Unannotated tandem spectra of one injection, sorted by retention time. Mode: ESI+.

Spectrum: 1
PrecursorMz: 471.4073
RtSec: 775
peaks:
- x: 471.406
  ab: 100
- x: 469.247
  ab: 35
- x: 469.384
  ab: 11
- x: 95.095
  ab: 9
- x: 165.006
  ab: 9
- x: 311.183
  ab: 8
- x: 121.115
  ab: 8
- x: 251.058
  ab: 7
- x: 455.039
  ab: 7
- x: 261.210
  ab: 7

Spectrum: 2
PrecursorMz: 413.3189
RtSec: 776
peaks:
- x: 413.321
  ab: 100
- x: 351.234
  ab: 10
- x: 143.030
  ab: 9
- x: 411.234
  ab: 8
- x: 291.192
  ab: 7
- x: 100.084
  ab: 7
- x: 193.101
  ab: 7
- x: 225.126
  ab: 7
- x: 123.057
  ab: 7
- x: 171.088
  ab: 7

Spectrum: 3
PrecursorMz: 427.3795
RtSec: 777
peaks:
- x: 427.377
  ab: 100
- x: 298.194
  ab: 11
- x: 345.167
  ab: 10
- x: 237.131
  ab: 10
- x: 166.099
  ab: 9
- x: 371.193
  ab: 8
- x: 337.139
  ab: 7
- x: 373.173
  ab: 7
- x: 163.092
  ab: 6
- x: 425.266
  ab: 6

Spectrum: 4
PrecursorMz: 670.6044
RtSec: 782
peaks:
- x: 233.202
  ab: 100
- x: 292.908
  ab: 68
- x: 509.443
  ab: 65
- x: 185.144
  ab: 64
- x: 397.165
  ab: 64
- x: 337.251
  ab: 63
- x: 655.374
  ab: 62
- x: 179.092
  ab: 61
- x: 99.053
  ab: 58
- x: 653.043
  ab: 58

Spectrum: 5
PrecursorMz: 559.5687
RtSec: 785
peaks:
- x: 559.569
  ab: 100
- x: 173.099
  ab: 4
- x: 139.088
  ab: 4
- x: 557.541
  ab: 4
- x: 357.084
  ab: 3
- x: 380.205
  ab: 3
- x: 502.515
  ab: 3
- x: 111.094
  ab: 3
- x: 309.194
  ab: 3
- x: 260.101
  ab: 3

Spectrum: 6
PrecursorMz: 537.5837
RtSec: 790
peaks:
- x: 282.304
  ab: 100
- x: 281.318
  ab: 21
- x: 283.294
  ab: 10
- x: 299.335
  ab: 8
- x: 254.269
  ab: 8
- x: 300.344
  ab: 6
- x: 109.113
  ab: 4
- x: 202.041
  ab: 4
- x: 118.983
  ab: 4
- x: 336.267
  ab: 4

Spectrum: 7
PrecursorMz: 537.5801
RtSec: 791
peaks:
- x: 282.302
  ab: 100
- x: 283.309
  ab: 18
- x: 281.321
  ab: 11
- x: 299.333
  ab: 7
- x: 115.086
  ab: 5
- x: 254.254
  ab: 5
- x: 423.182
  ab: 4
- x: 237.131
  ab: 4

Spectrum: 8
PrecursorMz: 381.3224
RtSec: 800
peaks:
- x: 381.318
  ab: 100
- x: 336.260
  ab: 73
- x: 291.196
  ab: 72
- x: 234.131
  ab: 23
- x: 206.136
  ab: 23
- x: 180.119
  ab: 20
- x: 178.102
  ab: 19
- x: 337.266
  ab: 18
- x: 157.149
  ab: 16
- x: 279.199
  ab: 16

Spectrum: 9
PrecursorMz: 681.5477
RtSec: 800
peaks:
- x: 495.309
  ab: 100
- x: 551.378
  ab: 90
- x: 607.451
  ab: 76
- x: 608.453
  ab: 47
- x: 663.511
  ab: 37
- x: 552.373
  ab: 27
- x: 664.514
  ab: 24
- x: 496.316
  ab: 22
- x: 439.236
  ab: 12
- x: 681.548
  ab: 12

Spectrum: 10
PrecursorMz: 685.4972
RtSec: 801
peaks:
- x: 685.496
  ab: 100
- x: 683.566
  ab: 2
- x: 608.432
  ab: 2
- x: 375.199
  ab: 2
- x: 300.081
  ab: 2
- x: 618.574
  ab: 2
- x: 239.111
  ab: 1
- x: 609.439
  ab: 1
- x: 481.414
  ab: 1
- x: 303.164
  ab: 1

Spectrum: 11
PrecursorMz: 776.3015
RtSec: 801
peaks:
- x: 355.102
  ab: 100
- x: 299.087
  ab: 52
- x: 371.132
  ab: 38
- x: 223.082
  ab: 33
- x: 359.062
  ab: 33
- x: 429.121
  ab: 31
- x: 356.101
  ab: 26
- x: 167.070
  ab: 20
- x: 225.062
  ab: 19
- x: 373.116
  ab: 19

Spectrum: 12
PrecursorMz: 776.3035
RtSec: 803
peaks:
- x: 355.102
  ab: 100
- x: 299.088
  ab: 58
- x: 359.061
  ab: 48
- x: 223.083
  ab: 38
- x: 371.131
  ab: 32
- x: 356.104
  ab: 26
- x: 429.129
  ab: 25
- x: 225.061
  ab: 21
- x: 360.062
  ab: 17
- x: 357.099
  ab: 17

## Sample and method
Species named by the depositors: Colostethus panamansis
Acquired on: maXis
Study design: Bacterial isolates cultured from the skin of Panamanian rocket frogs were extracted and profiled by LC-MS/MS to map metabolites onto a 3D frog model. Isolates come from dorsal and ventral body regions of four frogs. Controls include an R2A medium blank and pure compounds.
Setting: dorsal skin
Medium: R2A broth
Extract: ethyl acetate
Study: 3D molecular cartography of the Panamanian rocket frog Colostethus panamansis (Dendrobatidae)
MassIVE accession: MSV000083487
